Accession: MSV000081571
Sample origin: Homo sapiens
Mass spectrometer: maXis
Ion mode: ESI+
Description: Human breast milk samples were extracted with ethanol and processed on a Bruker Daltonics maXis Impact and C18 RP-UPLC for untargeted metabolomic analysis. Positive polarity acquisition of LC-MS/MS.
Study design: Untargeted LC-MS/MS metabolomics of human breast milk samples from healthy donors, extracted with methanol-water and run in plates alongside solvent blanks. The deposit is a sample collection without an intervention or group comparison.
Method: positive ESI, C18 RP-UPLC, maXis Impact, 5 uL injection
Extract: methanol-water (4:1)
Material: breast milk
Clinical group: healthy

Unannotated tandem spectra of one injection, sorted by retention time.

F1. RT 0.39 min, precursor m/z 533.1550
182.034:12 191.039:42 200.044:24 219.017:5 261.030:6 263.061:26 272.065:44 279.041:11 281.070:26 321.048:19 323.083:5 332.083:5 344.087:13 353.091:50 362.096:100 363.064:7 363.095:7 381.070:7

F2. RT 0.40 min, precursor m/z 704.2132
145.049:4 163.060:13 325.114:6 353.090:5 362.097:31 363.098:3 365.106:100 366.109:6

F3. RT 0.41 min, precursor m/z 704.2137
145.050:5 163.061:11 272.065:3 325.113:5 353.092:5 362.097:29 365.105:100 366.110:7

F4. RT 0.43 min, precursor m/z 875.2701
281.069:2 353.090:4 362.097:100 363.101:7 533.156:11 533.654:4

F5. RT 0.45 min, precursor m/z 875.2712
272.065:3 353.089:4 362.097:100 363.100:8 533.154:11 533.655:4 534.154:3

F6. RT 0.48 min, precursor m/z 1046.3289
163.061:6 325.113:9 343.129:4 344.131:2 360.149:2 362.097:100 363.098:7 364.097:3 365.104:19 533.153:49 533.655:20 534.152:8 534.665:4 704.213:2

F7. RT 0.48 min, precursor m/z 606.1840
191.042:24 200.043:19 242.051:7 263.062:11 264.066:36 272.061:25 279.037:7 281.069:22 302.073:7 321.049:10 344.079:10 345.098:6 353.092:39 354.098:7 362.099:100 365.106:9 435.125:33 436.139:8

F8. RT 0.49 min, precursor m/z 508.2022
91.040:3 103.054:4 120.081:100 121.084:3 131.049:6 145.046:3 149.062:2 163.061:3 166.087:58 167.091:4 200.041:2 365.105:21

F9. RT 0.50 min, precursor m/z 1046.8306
163.060:5 325.112:8 343.121:5 353.091:3 362.096:100 363.100:10 365.104:20 366.112:2 533.156:46 533.654:18 534.156:6 535.160:2

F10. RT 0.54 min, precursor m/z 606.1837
182.029:15 191.038:16 200.043:20 202.046:11 261.027:18 263.058:10 264.068:23 272.064:21 282.077:10 344.082:7 353.089:28 354.096:8 362.097:100 363.095:10 365.101:10 426.119:8 435.123:41 436.124:9

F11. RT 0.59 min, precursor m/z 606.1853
97.029:11 182.032:6 200.041:29 255.063:11 261.022:11 263.063:21 264.075:21 272.069:12 291.035:6 321.052:18 330.047:6 353.093:38 362.096:100 363.099:17 365.099:15 366.110:6 435.118:12 436.127:7

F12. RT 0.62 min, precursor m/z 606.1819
191.043:8 200.043:10 236.052:5 261.026:18 263.059:14 264.070:19 272.061:14 279.044:7 282.908:6 321.054:9 344.085:12 345.102:8 353.092:17 362.097:100 364.107:6 365.107:10 427.073:10 435.123:18
